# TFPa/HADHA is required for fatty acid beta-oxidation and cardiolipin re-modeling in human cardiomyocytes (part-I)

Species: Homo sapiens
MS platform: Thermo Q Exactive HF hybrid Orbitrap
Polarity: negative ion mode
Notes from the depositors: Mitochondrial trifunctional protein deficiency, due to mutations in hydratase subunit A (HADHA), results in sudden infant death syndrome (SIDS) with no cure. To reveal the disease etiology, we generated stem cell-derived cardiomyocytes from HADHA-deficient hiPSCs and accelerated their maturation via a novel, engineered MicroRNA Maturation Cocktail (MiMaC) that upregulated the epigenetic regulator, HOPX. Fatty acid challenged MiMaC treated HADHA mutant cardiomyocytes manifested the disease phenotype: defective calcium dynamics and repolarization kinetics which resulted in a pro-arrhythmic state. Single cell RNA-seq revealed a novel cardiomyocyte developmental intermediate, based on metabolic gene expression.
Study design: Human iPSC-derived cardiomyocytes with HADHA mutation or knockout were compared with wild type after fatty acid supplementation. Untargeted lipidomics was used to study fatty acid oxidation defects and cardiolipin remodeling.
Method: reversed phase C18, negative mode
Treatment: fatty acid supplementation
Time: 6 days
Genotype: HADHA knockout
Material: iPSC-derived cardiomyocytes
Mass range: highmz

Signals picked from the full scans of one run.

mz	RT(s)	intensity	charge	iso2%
1442.9857	492	5.7e4	-	-
1586.8639	492	4.4e4	1	-
1630.9198	492	4.2e4	-	-
1523.8901	492	4.1e4	-	-
1507.9197	492	3.8e4	-	-
1642.9224	492	3.5e4	-	-
1577.9482	492	5.5e4	-	-
1571.8884	492	4.4e4	-	-
1649.9147	492	4.2e4	1	107
1574.9377	493	1.0e5	-	-
1521.8823	493	3.9e4	-	-
1687.9044	493	2.8e4	1	-
1609.9049	493	1.0e5	1	84
1629.9354	493	9.3e4	-	-
1621.9476	493	7.7e4	-	-
1509.9360	493	7.2e4	-	-
1695.9045	493	5.3e4	1	-
1701.9385	493	5.0e4	1	-
1716.9500	493	4.4e4	-	-
1603.8909	493	4.1e4	1	-
1658.9203	493	3.7e4	-	-
1585.8706	493	3.7e4	-	-
1709.9249	493	3.0e4	-	-
1434.9389	493	2.3e4	-	-
1480.9464	493	3.0e4	-	-
1692.9037	494	1.7e4	-	-
1668.9256	494	2.1e4	-	-
1671.8467	494	2.0e4	-	-
1617.9175	494	1.8e4	-	-
1656.9379	494	4.3e4	-	-
1536.9527	494	3.5e4	-	-
1715.9421	494	3.4e4	-	-
1718.9230	494	3.0e4	-	-
1713.9154	494	2.7e4	-	-
1575.9196	494	7.4e4	1	-
1590.9203	494	3.5e4	-	-
1701.9438	494	3.4e4	-	-
1741.9565	494	2.5e4	-	-
1704.9144	494	2.3e4	-	-
1481.9624	494	2.1e4	-	-
1467.9956	494	1.2e5	1	-
1660.9773	494	1.2e5	1	-
1582.9457	494	1.2e5	-	-
1645.9520	494	8.8e4	1	-
1612.8836	494	7.8e4	1	-
1657.9166	494	4.9e4	-	-
1631.9129	494	4.7e4	1	-
1441.9777	494	4.5e4	-	-
1480.4463	494	4.2e4	1	-
1489.9710	494	3.5e4	1	-
1320.9044	494	2.6e4	-	-
1683.9394	494	2.5e4	-	-
1758.9338	494	2.4e4	-	-
1635.9416	495	1.1e5	1	78
1599.9503	495	9.4e4	-	-
1345.9172	495	8.9e4	1	-
1431.9335	495	8.7e4	-	-
1474.2017	495	8.4e4	1	-
1473.7584	495	8.1e4	1	-
1638.9089	495	7.3e4	1	89
1662.9438	495	6.5e4	1	-
1417.9117	495	5.4e4	-	-
1594.9411	495	5.0e4	-	-
1535.9565	495	4.7e4	-	-
1675.9425	495	4.3e4	1	85
1694.8991	495	3.5e4	-	-
1736.9554	495	3.2e4	-	-
1665.9219	495	3.0e4	-	-
1621.9731	495	2.9e4	-	-
1607.9498	495	2.4e4	-	-
1763.9288	495	2.3e4	-	-
1464.9644	495	2.0e4	-	-
1519.9542	495	1.3e5	-	-
1511.9358	495	1.0e5	1	56
1654.9568	495	9.8e4	1	44
1601.9559	495	5.5e4	1	-
1595.8906	495	3.7e4	1	-
1589.9129	495	3.6e4	-	-
1728.9601	495	3.5e4	1	-
1721.9215	495	3.5e4	1	-
1493.4519	495	3.1e4	1	-
1681.9471	495	3.1e4	-	-
1616.9158	495	3.0e4	-	-
1623.9977	495	2.4e4	-	-
1585.9484	495	2.2e4	-	-
1667.9260	495	2.6e4	-	-
1714.9294	495	2.1e4	-	-
1596.9016	495	3.6e4	-	-
1684.9344	495	2.6e4	-	-
1735.9454	495	2.6e4	-	-
1648.9541	495	2.3e4	-	-
1744.9323	495	2.3e4	-	-
1719.9232	495	2.2e4	1	-
1586.9430	495	2.1e4	-	-
1711.9045	495	1.9e4	-	-
1693.9030	496	2.5e4	-	-
1621.9964	496	4.4e4	1	-
1347.9221	496	4.1e4	-	-
1597.8971	496	3.4e4	1	-
1367.8988	496	3.1e4	-	-
1480.9916	496	3.1e4	-	-
1603.9467	496	2.9e4	-	-
1717.9224	496	2.8e4	-	-
1734.9008	496	1.9e4	-	-
1653.9543	496	9.9e4	-	-
1520.9608	496	8.5e4	-	-
1600.9513	496	8.0e4	-	-
1470.3638	496	6.1e4	-	-
1593.9338	496	5.7e4	-	-
1647.9598	496	4.4e4	-	-
1727.9582	496	3.3e4	-	-
1695.8935	496	3.0e4	-	-
1379.9893	496	2.9e4	-	-
1591.9259	496	2.8e4	1	-
1666.9187	496	2.6e4	-	-
1742.9712	496	2.5e4	-	-
1713.9281	496	2.4e4	-	-
1615.8917	496	4.6e4	-	-
1541.9443	496	2.5e4	-	-
1595.9002	496	2.5e4	-	-
1696.8698	496	2.2e4	-	-
1604.9262	496	2.0e4	-	-
1757.9276	496	1.9e4	-	-
1624.9214	497	1.7e4	-	-
1473.3696	498	3.7e4	-	-
1474.1522	498	2.5e4	-	-
1515.8979	498	2.3e4	1	-
1461.3372	498	7.6e4	1	79
1471.3646	498	6.5e4	1	-
1469.3667	498	5.2e4	-	-
1474.3660	498	2.7e4	1	-
1595.9026	498	2.5e4	-	-
1368.9040	498	1.9e4	-	-
1486.3544	498	6.9e4	1	-
1459.3359	498	4.5e4	1	-
1494.0107	498	3.4e4	1	-
1375.9465	498	1.9e4	-	-
1525.9176	498	1.7e4	-	-
1542.9267	498	3.0e4	-	-
1294.8691	499	3.1e4	1	-
1268.8520	499	2.4e4	-	-
1269.8568	501	2.0e4	1	-
1560.8862	501	1.8e4	-	-
1441.9101	502	4.5e4	1	-
1482.9217	502	4.3e4	-	-
1401.9621	502	1.2e5	-	-
1603.9829	502	9.2e4	1	-
1583.9432	502	7.7e4	1	-
1477.8896	502	7.6e4	1	77
1607.9616	502	5.6e4	1	-
1545.9632	502	3.9e4	1	-
1570.9205	502	2.7e4	-	-
1594.9369	502	2.4e4	-	-
1505.0119	502	2.3e4	-	-
1686.9784	502	2.3e4	-	-
1671.9684	502	2.2e4	-	-
1626.9645	502	2.2e4	-	-
1398.1510	502	2.1e4	-	-
1719.9182	502	2.1e4	-	-
1279.9974	502	1.9e4	-	-
1656.9402	502	1.8e4	-	-
1606.9616	502	8.1e4	-	-
1463.9955	502	8.0e4	-	-
1598.9752	502	4.3e4	-	-
1591.8949	502	2.1e4	-	-
1486.9399	502	1.8e4	-	-
1481.9017	502	1.7e4	-	-
1544.9633	503	3.8e4	-	-
1602.9227	503	1.9e4	-	-
1664.9303	503	3.4e4	1	-
1560.9599	503	2.7e4	1	-
1402.9642	503	2.7e4	1	-
1652.9204	503	1.7e4	-	-
1659.9723	503	6.9e4	1	66
1478.9947	503	6.6e4	1	-
1483.9577	503	5.7e4	1	-
1654.9617	503	5.2e4	-	-
1629.9191	503	3.4e4	-	-
1685.9767	503	3.1e4	-	-
1562.8697	503	3.1e4	-	-
1717.9222	503	2.4e4	-	-
1695.9163	503	2.3e4	-	-
1713.9311	503	2.3e4	-	-
1680.9664	503	2.3e4	-	-
1351.3596	503	2.2e4	-	-
1744.9355	503	2.1e4	-	-
1682.9541	503	1.8e4	-	-
1692.9524	503	1.7e4	-	-
1676.9445	503	1.7e4	-	-
1464.9931	504	2.7e4	-	-
1609.9593	504	1.1e5	1	-
1571.9574	504	1.1e5	1	-
1549.9219	504	7.2e4	-	-
1564.9602	504	6.4e4	-	-
1424.7585	504	6.3e4	-	-
1605.9782	504	5.7e4	-	-
1485.9611	504	4.3e4	-	-
1631.9300	504	4.0e4	-	-
1336.3429	504	3.9e4	1	69
1590.9645	504	3.4e4	-	-
